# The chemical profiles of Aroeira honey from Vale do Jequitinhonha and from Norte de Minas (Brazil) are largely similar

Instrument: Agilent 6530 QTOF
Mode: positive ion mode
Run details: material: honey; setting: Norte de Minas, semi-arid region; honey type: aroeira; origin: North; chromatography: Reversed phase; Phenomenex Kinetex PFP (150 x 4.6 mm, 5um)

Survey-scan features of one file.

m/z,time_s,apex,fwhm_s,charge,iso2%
371.168,493,3.4e3,6,-,-
261.129,493,1.9e3,15,-,-
323.109,493,1.5e3,6,-,-
347.124,494,1.2e3,13,-,-
225.110,494,4.4e3,8,-,-
381.145,494,3.5e3,32,-,-
244.943,494,1.7e3,36,-,-
319.131,494,1.6e3,11,-,-
167.108,494,1.2e3,7,-,-
325.127,494,1.1e3,4,-,-
227.125,495,1.8e3,6,-,-
405.152,495,1.2e3,4,-,-
218.066,495,2.0e3,7,-,-
233.133,495,1.1e3,3,-,-
331.130,496,3.6e3,7,-,-
321.145,496,3.0e3,9,1,-
276.124,496,2.7e3,8,-,-
183.098,496,1.4e3,7,-,-
165.064,496,1.1e3,4,-,-
411.115,496,1.1e3,6,-,-
258.113,496,1.0e3,7,-,-
114.092,497,3.7e3,21,-,-
332.113,497,2.4e3,4,-,-
146.060,497,4.7e3,4,-,-
303.137,497,3.1e3,7,-,-
185.108,497,1.6e3,4,-,-
120.953,497,1.5e3,12,-,-
132.081,497,1.4e3,7,-,-
180.066,498,3.4e3,3,-,-
306.153,498,1.8e3,8,-,-
277.124,498,1.1e3,7,-,-
341.269,498,1.0e3,8,-,-
125.096,498,1.0e3,11,-,-
441.298,498,1.0e3,46,-,-
156.080,498,1.6e3,7,-,-
119.073,498,1.4e3,7,-,-
317.186,498,1.1e3,3,-,-
243.941,498,1.1e3,15,-,-
135.045,499,2.4e3,4,-,-
290.115,499,2.0e3,4,-,-
332.120,499,1.4e3,5,-,-
205.097,499,1.2e3,8,-,-
353.303,499,1.5e3,23,-,-
257.189,499,1.3e3,4,-,-
149.057,500,1.8e3,3,-,-
355.185,500,1.8e3,3,-,-
315.157,500,1.3e3,3,-,-
217.107,500,1.2e3,5,-,-
110.071,500,1.1e3,6,-,-
201.124,500,1.1e3,5,-,-
121.102,500,1.1e3,11,-,-
410.137,500,1.6e3,3,-,-
149.060,500,1.6e3,4,-,-
145.084,500,1.2e3,9,-,-
324.164,501,3.5e3,12,-,-
121.030,501,2.1e3,3,-,-
265.023,501,1.5e3,5,-,-
208.109,501,1.2e3,4,-,-
123.081,502,1.1e3,8,-,-
144.102,502,1.0e3,8,-,-
133.065,502,1.2e3,4,-,-
272.186,502,1.1e3,6,-,-
551.229,502,1.1e3,12,-,-
244.940,503,1.7e3,4,-,-
274.110,503,1.6e3,5,-,-
124.039,503,1.2e3,6,-,-
267.121,503,2.6e3,3,-,-
188.107,503,2.0e3,5,-,-
274.106,503,1.6e3,5,-,-
156.076,503,1.5e3,3,-,-
131.084,503,1.1e3,5,-,-
304.132,504,2.9e3,4,-,-
167.034,504,1.3e3,37,-,-
122.968,504,1.2e3,21,-,-
405.162,504,1.1e3,7,-,-
392.288,504,1.0e3,18,-,-
116.931,504,2.1e3,5,-,-
220.132,504,1.0e3,4,-,-
289.094,505,1.4e3,9,-,-
303.139,505,1.3e3,5,-,-
463.170,505,1.0e3,21,-,-
232.133,505,4.1e3,38,-,-
152.980,505,1.5e3,23,-,-
133.927,506,2.5e3,26,-,-
321.128,506,2.0e3,4,-,-
140.960,506,1.2e3,5,-,-
289.122,506,1.1e3,6,-,-
355.186,506,2.2e3,5,-,-
105.034,506,1.1e3,12,-,-
279.133,507,1.7e3,9,-,-
283.174,507,1.7e3,5,-,-
353.305,507,1.3e3,7,-,-
174.149,507,1.1e3,5,-,-
233.136,507,1.1e3,4,-,-
123.117,507,1.6e3,9,-,-
315.155,507,1.2e3,12,-,-
190.123,508,4.7e3,4,1,-
507.263,508,1.5e3,6,-,-
134.942,508,1.0e3,6,-,-
499.143,508,2.3e3,5,-,-
135.044,508,2.1e3,6,-,-
261.128,508,1.6e3,16,-,-
361.146,508,1.2e3,6,-,-
304.124,509,1.4e3,5,-,-
116.070,509,2.5e3,4,-,-
334.108,509,1.3e3,22,-,-
136.112,509,1.2e3,8,-,-
264.125,509,1.1e3,9,-,-
373.185,510,4.5e3,6,1,-
203.074,510,1.3e3,4,-,-
347.124,510,1.2e3,5,-,-
153.139,510,1.2e3,10,-,-
365.115,510,1.1e3,3,-,-
349.183,510,1.0e3,6,-,-
347.085,510,1.0e3,5,-,-
310.126,510,1.0e3,8,-,-
287.110,511,3.4e3,5,-,-
137.060,511,2.3e3,6,-,-
337.142,511,1.7e3,5,-,-
360.107,511,1.1e3,4,-,-
294.136,511,1.1e3,6,-,-
391.181,511,1.9e3,5,-,-
451.149,511,1.6e3,4,-,-
441.121,511,1.1e3,4,-,-
128.143,511,1.0e3,10,-,-
210.113,512,1.3e3,3,-,-
194.073,512,1.2e3,5,-,-
325.119,512,2.4e3,4,-,-
337.138,512,1.8e3,5,-,-
170.997,512,1.4e3,8,-,-
111.045,512,1.2e3,4,-,-
169.121,512,1.2e3,6,-,-
107.073,513,3.0e3,53,-,-
214.085,513,1.4e3,4,-,-
124.991,513,1.1e3,10,-,-
124.038,513,1.0e3,8,-,-
331.130,514,4.2e3,5,1,-
324.145,514,1.9e3,7,-,-
353.304,514,1.1e3,16,-,-
169.077,514,2.4e3,4,-,-
126.948,514,1.1e3,15,-,-
161.107,515,3.6e3,4,-,-
131.069,515,2.9e3,4,-,-
275.050,515,2.6e3,12,1,-
284.186,515,1.6e3,7,-,-
322.187,515,1.2e3,4,-,-
203.080,515,1.0e3,4,-,-
551.231,516,4.3e3,4,1,-
447.134,516,2.6e3,3,-,-
527.298,516,2.4e3,2,1,-
405.156,516,1.9e3,4,-,-
535.235,516,1.8e3,4,-,-
455.151,516,1.1e3,5,-,-
294.993,516,1.1e3,3,-,-
435.175,516,1.1e3,6,-,-
227.079,516,4.8e3,5,-,-
245.098,516,1.4e3,6,-,-
360.107,516,1.2e3,9,-,-
241.092,516,1.1e3,4,-,-
341.021,516,1.0e3,4,-,-
571.286,517,1.7e3,4,-,-
425.141,517,1.6e3,4,-,-
103.055,517,1.4e3,6,-,-
127.054,517,1.4e3,5,-,-
141.057,517,1.2e3,4,-,-
297.030,517,1.1e3,10,-,-
289.118,517,2.5e3,4,-,-
465.186,517,1.2e3,11,-,-
138.963,517,1.1e3,5,-,-
375.156,518,2.4e3,5,-,-
261.130,518,1.6e3,22,-,-
387.162,518,1.0e3,6,-,-
353.122,518,3.4e3,6,1,-
225.111,518,2.1e3,6,-,-
133.926,518,1.9e3,4,-,-
374.183,518,1.5e3,6,-,-
347.082,518,1.2e3,4,-,-
200.165,519,1.6e3,5,-,-
334.109,519,1.5e3,6,-,-
365.134,519,1.4e3,5,-,-
347.128,519,2.0e3,9,-,-
244.097,519,1.6e3,5,-,-
340.166,520,1.1e3,4,-,-
280.146,520,1.8e3,4,-,-
299.107,520,1.4e3,4,-,-
137.964,520,1.1e3,19,-,-
207.033,520,1.0e3,10,-,-
287.103,521,2.9e3,5,-,-
203.076,521,1.5e3,3,-,-
297.087,521,1.3e3,7,-,-
391.150,521,1.2e3,5,-,-
329.115,521,1.0e3,6,-,-
265.023,522,1.4e3,12,-,-
451.153,522,1.0e3,5,-,-
455.155,522,2.3e3,4,-,-
154.975,522,1.1e3,12,-,-
138.966,522,1.1e3,14,-,-
405.164,523,3.0e3,5,-,-
455.151,523,1.9e3,4,-,-
267.119,523,1.3e3,3,-,-
